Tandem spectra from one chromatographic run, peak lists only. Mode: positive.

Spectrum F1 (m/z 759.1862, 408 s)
757.5603[55];
756.5530[74];
735.5672[44];
185.0765[94];
184.0736[1000]

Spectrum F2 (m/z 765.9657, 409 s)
761.5972[59];
760.5744[99];
748.5807[123];
711.4992[44];
625.5200[1000];
339.2924[45];
188.0823[69];
187.0808[129];
186.0777[294];
185.0764[263];
184.0746[477]

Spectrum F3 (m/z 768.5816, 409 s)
760.5837[192];
627.5339[1000];
184.0731[41]

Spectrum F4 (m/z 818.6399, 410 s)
818.6339[138];
760.5847[1000];
677.5494[95];
184.0733[155]

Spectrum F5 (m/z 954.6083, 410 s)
954.6122[224];
760.5847[1000];
184.0732[103]

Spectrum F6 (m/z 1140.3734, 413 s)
810.6020[147];
786.6096[48];
760.5827[1000];
184.0735[119]

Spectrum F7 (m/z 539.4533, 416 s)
521.5127[1000];
503.5015[156];
491.5025[44];
283.2829[98];
282.2798[82];
265.2729[650];
264.2695[585];
253.2723[56];
252.2686[55]

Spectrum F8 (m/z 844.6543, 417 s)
844.6513[160];
786.6000[1000];
184.0732[142]

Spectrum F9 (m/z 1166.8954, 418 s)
787.6000[543];
786.6005[1000];
761.5885[244];
760.5829[494];
184.0721[97]

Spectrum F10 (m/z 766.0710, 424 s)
746.5572[49];
745.5468[54];
723.4890[132];
628.5239[76];
627.5499[73];
625.5231[1000];
605.5416[67];
604.5366[59];
603.5452[93];
603.5272[41];
578.5162[174];
341.3032[99];
339.2838[46];
186.0776[45];
184.0733[108];
164.0079[60]

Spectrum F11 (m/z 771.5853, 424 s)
630.5450[1000];
629.5410[225];
628.5383[233];
343.3111[50];
342.3087[55]

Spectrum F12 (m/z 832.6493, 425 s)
832.6510[112];
774.6005[1000];
184.0728[163]

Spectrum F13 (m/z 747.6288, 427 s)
606.5441[1000];
605.5396[208];
604.5368[262];
184.0727[289]

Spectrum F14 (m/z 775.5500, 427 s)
773.1176[101];
185.0761[333];
184.0732[1000];
124.9996[51]

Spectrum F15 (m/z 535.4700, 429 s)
517.5156[204];
505.5192[76];
283.2823[144];
282.2803[97];
279.2878[52];
265.2716[1000];
264.2680[904];
253.2709[86];
252.2667[87]

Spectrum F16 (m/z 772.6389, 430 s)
631.5556[1000];
630.5528[154];
629.5465[106];
184.0728[111]

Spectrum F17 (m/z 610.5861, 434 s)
593.5058[243];
575.4960[1000];
341.2954[60];
340.2923[115];
339.2821[295];
338.2780[327];
337.2745[141];
313.2652[275];
312.2623[461];
311.2586[292];
59.0626[129]

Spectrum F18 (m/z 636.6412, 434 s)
636.6379[390];
618.5842[44];
537.5358[1000];
327.3369[43];
310.3135[49];
299.3066[65];
282.2784[98];
281.2944[64]

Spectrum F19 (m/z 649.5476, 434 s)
649.5500[1000];
59.0625[482]

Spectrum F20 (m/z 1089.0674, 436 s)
1089.0673[399];
800.6069[86];
552.5275[100];
537.5339[1000];
534.5211[321];
184.0729[71]

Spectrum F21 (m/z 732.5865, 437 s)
591.5347[1000];
184.0738[388]

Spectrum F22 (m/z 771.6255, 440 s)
630.5524[1000];
629.5513[125]

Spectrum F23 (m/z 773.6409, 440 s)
762.5992[42];
632.5595[1000];
631.5544[206];
630.5527[243];
184.0728[282]

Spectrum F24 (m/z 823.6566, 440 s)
813.6130[68];
812.6155[1000];
775.5178[156];
765.6129[382];
764.5925[116];
764.5286[113];
682.5748[247];
680.5727[64];
651.5306[138];
640.5405[108];
184.0735[487]

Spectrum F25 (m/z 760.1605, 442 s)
618.5515[59];
184.0734[1000]

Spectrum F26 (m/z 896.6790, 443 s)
896.6829[180];
838.6312[1000];
184.0728[114]

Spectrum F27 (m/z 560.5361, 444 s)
543.4894[63];
525.4776[1000];
315.2794[234];
314.2765[311];
313.2731[168];
287.2478[181];
286.2459[292];
285.2410[169]

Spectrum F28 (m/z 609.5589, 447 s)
592.4995[167];
574.4906[787];
340.2932[1000];
339.2897[787];
336.2624[53];
335.2590[42];
314.2775[253];
313.2734[236];
312.2628[46];
311.2589[44];
310.2452[154];
309.2429[155];
286.2452[82];
285.2427[91]

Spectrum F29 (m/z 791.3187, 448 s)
186.0774[217];
185.0762[372];
184.0733[1000]

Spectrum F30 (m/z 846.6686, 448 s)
846.6666[130];
788.6143[1000];
184.0736[135]

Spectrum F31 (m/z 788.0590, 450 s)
786.0845[98];
184.0736[1000];
125.0001[66]

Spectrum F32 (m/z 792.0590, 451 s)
186.0780[270];
185.0764[379];
184.0737[1000]

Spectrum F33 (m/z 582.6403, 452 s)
565.5616[122];
565.4873[131];
564.5651[110];
549.4845[95];
547.4698[1000];
339.2899[199];
313.2757[734];
311.2591[879];
310.2892[41];
309.2448[158];
285.2415[44];
283.2311[81];
270.2497[48]

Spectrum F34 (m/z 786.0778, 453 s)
645.5719[182];
644.5688[539];
184.0745[1000]

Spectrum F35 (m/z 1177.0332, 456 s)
1177.0292[133];
610.5378[1000];
593.5131[223];
584.5239[469];
575.5018[573];
567.4980[67];
549.4874[301];
339.2893[349];
313.2738[254];
311.2584[357]

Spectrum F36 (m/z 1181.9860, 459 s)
1181.9854[299];
615.4957[1000];
589.4800[356]

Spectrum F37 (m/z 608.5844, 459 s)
591.4877[49];
573.4904[176];
552.3315[936];
551.3241[111];
496.2675[1000];
495.2686[316];
440.2063[423];
439.2014[113];
384.1405[117];
383.1437[75];
341.3061[140];
339.2888[228];
337.2761[71];
328.0809[59];
327.0773[69];
313.2743[113];
311.2589[79]

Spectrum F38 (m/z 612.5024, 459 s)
595.5221[121];
577.5098[1000];
576.5078[83];
575.5037[41];
341.2971[483];
340.2941[646];
339.2895[371];
338.2785[85];
315.2812[81];
314.2789[129];
313.2678[301];
312.2632[382];
311.2596[218]

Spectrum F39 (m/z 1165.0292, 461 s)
1165.0259[151];
610.5398[1000];
598.5363[113];
593.5129[92];
584.5245[53];
575.5024[469];
572.5229[198];
563.5039[60];
537.4874[205];
339.2895[350];
313.2735[185];
311.2571[172];
299.2576[79]

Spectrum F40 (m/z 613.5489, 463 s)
613.5482[500];
596.5226[73];
578.5125[1000];
577.5062[51];
576.5044[68];
342.2987[173];
341.2961[308];
340.2930[289];
339.2881[172];
338.2792[57];
316.2835[72];
315.2805[173];
314.2752[227];
313.2682[227];
312.2633[138];
311.2584[72]

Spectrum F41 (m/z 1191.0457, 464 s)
1191.0469[199];
636.5544[85];
610.5400[1000];
598.5389[561];
593.5131[80];
581.5132[77];
575.5034[475];
563.5029[345];
339.2905[302];
337.2741[73];
327.2912[52];
325.2737[43];
313.2747[247];
311.2580[130];
299.2591[77]

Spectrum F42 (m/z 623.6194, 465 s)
623.6155[1000];
606.5172[43];
588.5035[91];
565.5653[112];
350.2784[27];
349.2727[19];
314.2771[131];
313.2724[110];
310.3089[15];
300.2627[18];
299.2584[22];
282.2804[15];
276.2423[17];
275.2361[18];
59.0631[308]

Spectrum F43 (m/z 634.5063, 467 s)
617.5139[468];
617.4286[77];
616.6382[42];
616.5971[110];
599.5049[508];
585.4855[54];
566.5604[114];
565.5760[65];
561.4523[47];
529.4413[47];
452.4164[47];
363.2909[246];
361.2763[105];
341.3057[51];
339.2897[251];
313.2733[1000];
311.2574[480];
309.2795[129];
289.2537[117];
287.2336[189];
271.2395[55];
269.2242[91];
261.2189[61];
250.2507[42];
245.2296[43];
237.2245[53];
205.1897[44];
145.1035[56]

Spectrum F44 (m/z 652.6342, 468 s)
652.6295[300];
565.5658[1000];
327.3384[68];
310.3121[107];
299.3056[56];
282.2815[92];
281.2981[66];
59.0635[44]

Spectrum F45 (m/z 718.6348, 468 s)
718.6310[1000];
658.4799[66];
603.5374[47];
577.5204[176];
524.5735[21];
322.2134[14];
320.2028[14];
319.1935[22];
184.0738[63];
100.1129[340];
83.0877[23]

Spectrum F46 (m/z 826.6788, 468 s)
808.6652[1000];
685.6001[62];
664.6236[50];
646.6126[454];
630.6157[51];
628.6009[380];
616.6033[74];
264.2688[154];
184.0737[359]

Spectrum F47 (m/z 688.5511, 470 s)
671.5325[1000];
653.5453[213];
601.5240[140];
541.3913[44];
393.3745[96];
389.2725[91];
367.3162[90];
366.3116[81];
365.3031[143];
364.2930[76];
363.2930[77];
340.2950[170];
339.2893[233];
337.2761[107];
315.2796[69];
314.2814[150];
313.2723[136];
311.2570[41];
283.2648[55];
265.2527[50];
247.2422[43];
149.0244[251]

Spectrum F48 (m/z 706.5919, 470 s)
706.5899[1000];
704.3071[34];
646.4786[129];
565.5506[340];
321.2114[48];
308.2045[34];
185.0775[51];
184.0736[719];
100.1129[666];
88.0769[223];
83.0878[31]

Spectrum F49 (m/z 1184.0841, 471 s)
1184.0913[62];
615.4971[194];
603.4946[900];
591.4957[55];
565.5667[1000]

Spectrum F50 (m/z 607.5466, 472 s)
589.5730[423];
589.5197[1000];
571.5748[66];
353.3044[63];
339.2906[575];
327.2896[52];
325.2730[453];
251.2453[70];
236.2390[57]

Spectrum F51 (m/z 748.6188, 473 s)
607.5641[1000];
184.0734[263]

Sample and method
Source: Homo sapiens
This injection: strain: HepG2; material: cultured liver cells; method: positive mode QTOF
Data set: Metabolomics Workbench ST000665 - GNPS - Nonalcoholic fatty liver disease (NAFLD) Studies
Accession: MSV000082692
